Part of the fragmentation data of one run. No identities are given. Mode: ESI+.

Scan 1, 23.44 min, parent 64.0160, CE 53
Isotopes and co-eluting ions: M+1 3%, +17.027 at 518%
       m/z         RA
    64.018        100
    59.181         51

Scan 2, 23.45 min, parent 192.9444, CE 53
       m/z         RA
    92.004        100
   151.062         40
    65.965         35
   142.117         32

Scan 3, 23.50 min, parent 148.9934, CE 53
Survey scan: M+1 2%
       m/z         RA
   107.967        100
    92.001         80
    68.890         72
    59.005         71
    50.030         64

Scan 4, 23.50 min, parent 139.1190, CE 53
       m/z         RA
    92.110        100
    93.044         21
    78.932         14

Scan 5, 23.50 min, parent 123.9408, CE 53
       m/z         RA
    77.091        100
    59.068         30
    92.001         14
    96.044          9
    92.006          9
    65.031          7
    61.933          6

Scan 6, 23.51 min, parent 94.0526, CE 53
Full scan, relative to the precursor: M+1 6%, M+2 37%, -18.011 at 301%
       m/z         RA
    88.704        100
    77.753         93
    61.305         83
    66.091         80
    78.703         79
    80.812         78
    66.740         74
    51.336         70

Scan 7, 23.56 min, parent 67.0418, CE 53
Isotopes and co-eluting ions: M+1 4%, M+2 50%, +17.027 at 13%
       m/z         RA
    58.180        100
    58.692         86
    56.977         86

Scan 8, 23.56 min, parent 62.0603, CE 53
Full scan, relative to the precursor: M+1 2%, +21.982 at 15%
       m/z         RA
    62.060        100
    51.253         12
    53.893         11

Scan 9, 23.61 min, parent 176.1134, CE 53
       m/z         RA
   129.105        100
   111.081         52
   101.069         10
   165.188          9
   136.037          8
   102.871          7

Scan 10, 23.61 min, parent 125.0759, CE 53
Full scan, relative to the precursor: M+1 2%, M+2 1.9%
       m/z         RA
    78.067        100
    60.057         99
    84.045         50
    96.068         46
    92.004         39
    67.990         33
    92.960         30

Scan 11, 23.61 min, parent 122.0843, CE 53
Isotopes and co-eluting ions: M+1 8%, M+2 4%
       m/z         RA
    77.091        100
    59.068         24
   120.010         19
    83.061         18
   117.085         17
    87.922         17
    71.938         14

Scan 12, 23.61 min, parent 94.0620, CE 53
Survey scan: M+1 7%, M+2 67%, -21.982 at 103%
       m/z         RA
    92.004        100
    63.512         57
    66.217         50

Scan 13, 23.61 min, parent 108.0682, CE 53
       m/z         RA
    63.000        100
    92.000         44
    61.049         36

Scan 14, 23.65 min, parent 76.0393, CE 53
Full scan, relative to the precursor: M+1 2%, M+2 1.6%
       m/z         RA
    58.066        100

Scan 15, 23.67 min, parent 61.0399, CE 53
       m/z         RA
    61.040        100
    55.571         17
    58.446         14
    58.592         12
    50.698         11

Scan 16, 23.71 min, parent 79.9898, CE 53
       m/z         RA
    73.558        100
    72.898         91
    63.743         90
    52.573         86

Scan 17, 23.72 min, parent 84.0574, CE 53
       m/z         RA
    56.050        100

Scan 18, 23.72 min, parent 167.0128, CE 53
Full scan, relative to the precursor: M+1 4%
       m/z         RA
   121.084        100
    92.001         27
    86.866         21
   104.057         21
    96.052         18
    54.003         16

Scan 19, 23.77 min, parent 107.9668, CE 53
       m/z         RA
    63.000        100
    74.080         39
    75.693         35

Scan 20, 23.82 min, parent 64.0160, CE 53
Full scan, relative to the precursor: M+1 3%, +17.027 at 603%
       m/z         RA
    64.018        100
    57.865         40

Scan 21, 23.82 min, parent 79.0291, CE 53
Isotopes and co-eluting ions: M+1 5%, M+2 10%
       m/z         RA
    52.019        100
    79.029         15

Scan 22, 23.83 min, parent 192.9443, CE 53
       m/z         RA
    92.003        100
   184.250         62
    91.326         58
    79.273         58
    50.502         57
    60.761         55
   151.438         55
    85.896         51
    60.582         50

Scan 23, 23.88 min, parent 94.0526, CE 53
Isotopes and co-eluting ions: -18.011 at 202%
       m/z         RA
    52.018        100
    88.911         89
    59.941         68

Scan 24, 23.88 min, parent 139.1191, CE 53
       m/z         RA
    92.110        100
    92.003         30
    65.029         17

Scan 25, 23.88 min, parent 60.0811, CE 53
       m/z         RA
    60.081        100
    60.045          7
    60.056          3

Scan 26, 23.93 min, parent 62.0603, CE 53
       m/z         RA
    62.060        100
    61.622         12

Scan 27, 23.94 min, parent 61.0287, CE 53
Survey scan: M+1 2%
       m/z         RA
    61.029        100
    55.041         21

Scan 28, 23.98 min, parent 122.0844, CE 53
       m/z         RA
    75.076        100
   105.070         85
   122.084         29
    79.054         14
    68.919          7

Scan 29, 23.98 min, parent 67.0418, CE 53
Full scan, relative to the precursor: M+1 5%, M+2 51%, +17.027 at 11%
       m/z         RA
    61.257        100
    67.042         84
    61.962         81
    50.287         79

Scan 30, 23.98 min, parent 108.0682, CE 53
       m/z         RA
    63.000        100
    52.788         43
    55.171         42
    51.166         37

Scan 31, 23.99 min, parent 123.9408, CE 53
       m/z         RA
    77.091        100
    83.061         42
    59.068         34
    52.950         23

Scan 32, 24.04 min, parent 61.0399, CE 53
       m/z         RA
    61.040        100
    50.183         20
    57.136         18
    55.974         17

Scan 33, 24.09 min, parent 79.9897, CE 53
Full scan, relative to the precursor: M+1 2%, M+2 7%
       m/z         RA
    60.686        100

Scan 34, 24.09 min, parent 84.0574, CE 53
       m/z         RA
    56.050        100
    82.151         47
    64.623         42
    51.604         36
    60.419         35
    51.847         33

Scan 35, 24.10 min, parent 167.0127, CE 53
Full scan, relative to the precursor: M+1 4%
       m/z         RA
   121.084        100
    88.891         38
    76.998         35
   104.058         34
    84.960         33

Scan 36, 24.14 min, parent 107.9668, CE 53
       m/z         RA
    63.000        100
    82.280         39
    67.431         29
    74.639         27
    85.826         26
    58.606         26

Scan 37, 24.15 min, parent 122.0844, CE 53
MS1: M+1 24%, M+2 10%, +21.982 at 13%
       m/z         RA
    77.091        100
    59.068         29
    57.108         28
    82.678         27
    60.855         26
    83.328         26
    86.668         26

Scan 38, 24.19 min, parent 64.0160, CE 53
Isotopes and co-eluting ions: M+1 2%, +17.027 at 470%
       m/z         RA
    64.018        100
    55.920         47

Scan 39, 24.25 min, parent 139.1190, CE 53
       m/z         RA
    92.110        100
    92.001         25
   121.040         21
    82.972         16

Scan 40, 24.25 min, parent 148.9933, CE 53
       m/z         RA
   107.967        100
   107.489         52
    97.152         52
   117.687         46
    60.260         43
    55.978         39

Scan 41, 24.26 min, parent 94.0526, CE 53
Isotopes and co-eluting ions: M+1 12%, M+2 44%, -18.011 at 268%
       m/z         RA
    85.169        100
    90.831         97
    52.019         94
    55.602         77
    56.896         76
    50.770         76
    63.992         75
    61.789         74
    52.341         71

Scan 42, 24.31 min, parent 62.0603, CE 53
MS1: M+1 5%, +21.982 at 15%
       m/z         RA
    62.060        100
    51.840         13
    59.050         12

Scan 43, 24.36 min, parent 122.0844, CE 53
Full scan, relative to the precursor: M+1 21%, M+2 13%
       m/z         RA
    75.076        100
   105.070         26
   122.085         14
    79.054          5
   103.054          3

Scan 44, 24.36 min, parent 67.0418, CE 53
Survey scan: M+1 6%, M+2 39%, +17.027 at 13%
       m/z         RA
    67.029        100
    66.034         42

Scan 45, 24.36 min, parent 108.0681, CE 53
       m/z         RA
    63.000        100
    50.972         27

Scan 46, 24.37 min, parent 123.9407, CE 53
       m/z         RA
    77.091        100
    59.068         35
    80.050         16
    54.994         13
    50.913         12
    61.938         12

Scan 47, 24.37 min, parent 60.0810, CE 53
       m/z         RA
    60.081        100
    53.003          1
    54.052          1

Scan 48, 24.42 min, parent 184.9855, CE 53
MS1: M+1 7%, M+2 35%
       m/z         RA
    92.003        100
    91.372         82
    54.691         82
   125.826         81
   144.439         79
   122.846         77
    50.616         76
   108.678         73
    57.374         61

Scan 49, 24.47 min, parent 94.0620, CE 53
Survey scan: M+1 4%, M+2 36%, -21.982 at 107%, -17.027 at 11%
       m/z         RA
    52.019        100
    64.261         58
    62.068         51
    50.773         46
    54.688         43

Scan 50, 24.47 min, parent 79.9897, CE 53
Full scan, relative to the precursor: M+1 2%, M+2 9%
       m/z         RA
    57.009        100

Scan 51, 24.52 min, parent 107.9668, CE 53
       m/z         RA
    63.000        100
    56.031         37
    58.037         23

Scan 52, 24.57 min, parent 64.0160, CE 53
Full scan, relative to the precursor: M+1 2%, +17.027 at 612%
       m/z         RA
    64.018        100
    59.021         58
    50.890         49

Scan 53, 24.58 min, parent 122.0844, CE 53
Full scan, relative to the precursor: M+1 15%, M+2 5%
       m/z         RA
    77.091        100
    59.068         30
    83.061         17
    76.881         14

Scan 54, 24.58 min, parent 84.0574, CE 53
       m/z         RA
    56.050        100

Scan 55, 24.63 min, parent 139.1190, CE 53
       m/z         RA
    92.110        100
   121.039         14
    92.004         13
   139.120         11

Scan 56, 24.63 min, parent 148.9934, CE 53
       m/z         RA
   107.967        100
   121.933         67
    94.342         63
   110.523         60
    74.128         54
    51.240         51
    66.673         50
    59.402         49
    65.208         48
    50.227         47
    54.102         45
    64.923         45
    59.454         44

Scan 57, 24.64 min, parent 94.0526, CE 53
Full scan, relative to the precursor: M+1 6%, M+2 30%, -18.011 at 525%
       m/z         RA
    92.001        100
    94.053         80
    52.019         80
    60.960         50

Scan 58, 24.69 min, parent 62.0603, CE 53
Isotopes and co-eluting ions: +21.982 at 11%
       m/z         RA
    62.060        100

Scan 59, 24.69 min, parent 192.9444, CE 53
       m/z         RA
    80.750        100
    96.679         97
   108.112         96
    92.003         93
    90.341         88

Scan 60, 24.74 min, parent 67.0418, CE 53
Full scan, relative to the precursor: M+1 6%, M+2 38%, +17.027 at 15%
       m/z         RA
    52.644        100

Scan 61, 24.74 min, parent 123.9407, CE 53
       m/z         RA
    77.091        100
    92.003         41
    64.088         32
    80.098         29

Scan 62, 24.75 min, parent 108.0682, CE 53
       m/z         RA
    63.000        100
    68.255         33
    69.753         30
    85.466         29
    59.595         27
    54.914         27

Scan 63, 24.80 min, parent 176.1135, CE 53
       m/z         RA
   129.105        100
    92.000         31
    92.006         30
   141.162         29
    74.014         20
    62.064         19
    56.940         18

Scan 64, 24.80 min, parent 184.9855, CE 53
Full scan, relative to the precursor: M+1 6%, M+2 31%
       m/z         RA
   181.982        100
   105.231         95
    67.574         92
    75.172         85
    65.339         85
    74.529         80
    56.049         75
    77.302         73

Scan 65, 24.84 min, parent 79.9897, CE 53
       m/z         RA
    63.635        100
    69.937         89

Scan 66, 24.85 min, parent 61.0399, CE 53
       m/z         RA
    61.040        100
    58.035         14
    54.875         13

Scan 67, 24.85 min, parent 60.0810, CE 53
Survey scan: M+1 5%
       m/z         RA
    60.081        100
    60.045          5
    60.056          2

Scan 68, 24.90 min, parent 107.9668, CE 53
       m/z         RA
    63.000        100
    81.041         25
    98.123         24

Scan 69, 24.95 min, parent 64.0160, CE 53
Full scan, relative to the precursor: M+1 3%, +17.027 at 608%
       m/z         RA
    64.018        100
    59.261         77
    50.040         66

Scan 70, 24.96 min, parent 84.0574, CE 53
       m/z         RA
    56.050        100
    58.305         96
    74.680         95

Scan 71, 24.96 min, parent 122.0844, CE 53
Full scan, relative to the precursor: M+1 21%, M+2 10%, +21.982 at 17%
       m/z         RA
    77.091        100
    92.800         28
   106.685         27
    62.895         24
    53.516         21

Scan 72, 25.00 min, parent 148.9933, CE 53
       m/z         RA
   107.967        100
    88.037         42
    54.976         38

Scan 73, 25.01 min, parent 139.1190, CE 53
       m/z         RA
    92.111        100
    92.004         39
    70.164         21
   139.122         21
    51.195         19
    92.425         19
    72.399         19
    59.600         18
    53.323         17
    55.441         16

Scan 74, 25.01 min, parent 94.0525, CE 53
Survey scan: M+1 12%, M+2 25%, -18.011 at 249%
       m/z         RA
    92.003        100
    64.888         33
    56.987         28

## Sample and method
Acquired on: Thermo Q Exactive Orbitrap
Run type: pooled QC
Sample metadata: sample source: Quality Control; chromatography: HILIC; Merck SeQuant ZIC-HILIC (150 x 2.1 mm, 5 µm); material: Duodenum
Data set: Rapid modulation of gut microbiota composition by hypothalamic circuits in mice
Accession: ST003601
